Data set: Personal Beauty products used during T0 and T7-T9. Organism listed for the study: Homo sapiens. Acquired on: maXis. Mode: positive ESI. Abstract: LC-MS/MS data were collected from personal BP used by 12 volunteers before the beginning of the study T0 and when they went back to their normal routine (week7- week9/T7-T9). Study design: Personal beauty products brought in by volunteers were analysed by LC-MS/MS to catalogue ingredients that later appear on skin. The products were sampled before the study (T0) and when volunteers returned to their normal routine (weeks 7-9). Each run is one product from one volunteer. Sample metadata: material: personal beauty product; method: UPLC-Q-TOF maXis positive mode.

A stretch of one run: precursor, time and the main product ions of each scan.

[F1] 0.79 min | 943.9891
397.9396;10%,539.6782;10%,560.6511;16%
566.7587;10%,646.6384;7%,729.2516;10%
843.9714;11%,859.0133;13%,876.5407;7%
943.9895;100%

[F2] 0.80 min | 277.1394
117.0722;37%,147.0472;34%,148.0470;25%
149.0234;25%,174.0774;100%,211.9328;33%
213.9199;32%,219.0179;28%,254.9417;32%
277.1420;88%

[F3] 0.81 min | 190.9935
125.9704;39%,133.0190;47%,144.9670;40%
150.9639;34%,154.9666;39%,155.1052;37%
166.9857;54%,167.9763;100%,169.9686;35%
179.9894;41%

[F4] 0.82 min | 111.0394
88.0213;100%,96.0078;35%,97.0253;30%
98.8846;15%,99.0132;78%

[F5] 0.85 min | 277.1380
118.0485;77%,146.0780;67%,147.0639;75%
167.1088;79%,171.0145;95%,174.0752;77%
217.1065;87%,219.1147;100%,221.1085;65%
258.2468;77%

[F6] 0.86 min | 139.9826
82.0297;27%,84.9596;27%,97.9930;24%
108.9516;24%,115.9690;26%,116.9658;50%
117.9643;20%,120.0397;29%,121.9696;28%
139.9838;100%

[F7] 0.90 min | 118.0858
95.9668;21%,118.0862;100%

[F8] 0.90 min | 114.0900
96.0798;20%,96.9606;16%,114.0923;100%

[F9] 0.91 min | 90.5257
88.0212;100%

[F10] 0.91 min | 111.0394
78.0004;56%,85.9649;23%,90.1188;18%
97.0272;100%,99.0156;41%,100.0345;44%
111.0366;41%

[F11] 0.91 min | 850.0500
212.9147;19%,226.1205;17%,234.9672;18%
347.2169;18%,389.1721;22%,757.2477;19%
808.0021;100%,816.9876;22%,850.0438;34%
850.0536;20%

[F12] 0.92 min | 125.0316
89.0088;100%,105.9349;76%,106.9481;98%
125.0349;58%

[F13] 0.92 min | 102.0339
88.0232;100%,97.0279;89%

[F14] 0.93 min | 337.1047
105.1201;4%,119.0810;27%,120.9606;44%
121.0984;24%,133.1059;33%,217.8042;29%
277.1283;25%,295.9880;10%,302.0139;26%
337.1035;100%

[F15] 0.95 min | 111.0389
88.0212;86%,91.0763;12%,95.9200;86%
97.0801;19%,99.0155;100%

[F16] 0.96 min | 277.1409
102.0558;28%,146.0483;26%,146.0795;22%
149.0232;23%,168.9849;22%,174.0834;29%
217.9539;27%,235.1624;20%,237.1236;36%
277.1376;100%

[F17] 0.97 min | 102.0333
84.9597;43%,88.0231;100%,97.0272;57%

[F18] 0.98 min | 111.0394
78.0004;48%,87.0044;100%,91.0270;55%
100.1200;22%,106.0127;46%,109.0368;59%

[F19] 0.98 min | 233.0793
144.9932;17%,176.0319;44%,191.0189;31%
215.0551;38%,216.9338;23%,231.0860;30%
233.0770;100%

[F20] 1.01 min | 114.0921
97.0273;18%,114.0919;100%

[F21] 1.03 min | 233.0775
147.9501;100%,190.9915;68%,197.9609;72%
199.1346;53%,205.0181;77%,215.1288;73%
217.1125;70%

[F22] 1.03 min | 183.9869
97.0664;41%,97.9682;70%,113.9633;42%
123.0754;38%,123.1305;38%,141.9636;100%
143.0702;44%,159.9692;82%,163.1138;52%
173.9492;45%

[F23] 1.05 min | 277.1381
121.0284;35%,147.0447;31%,149.0257;45%
161.0132;32%,174.0760;36%,192.0892;35%
195.0236;33%,215.9218;32%,221.1128;31%
277.1397;100%

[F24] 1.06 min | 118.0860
99.9490;22%,118.0868;100%

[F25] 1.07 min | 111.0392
87.0021;100%,88.0250;47%,98.9419;34%
99.0127;52%,111.0408;51%

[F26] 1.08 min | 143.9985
79.0821;38%,79.1051;17%,82.0225;38%
85.0348;87%,88.0231;64%,99.0824;68%
103.0433;100%,125.0593;47%

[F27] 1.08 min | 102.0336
79.0150;46%,85.0293;54%,88.0240;100%
91.0270;13%,97.0268;49%

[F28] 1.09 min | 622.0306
290.9377;38%,318.0514;33%,320.8798;33%
337.0683;33%,433.1844;36%,444.9058;40%
457.9784;38%,538.9573;33%,573.1223;37%
622.0315;100%

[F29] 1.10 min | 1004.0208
308.8129;40%,367.1428;35%,556.8909;33%
631.7505;32%,773.7981;36%,778.0011;38%
825.5219;36%,943.9956;100%,944.9830;48%
949.6411;38%

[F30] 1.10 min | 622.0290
173.0770;44%,229.9239;43%,245.9347;44%
289.9465;33%,296.9499;34%,309.9983;31%
472.7346;34%,540.0135;39%,605.0906;46%
622.0217;100%
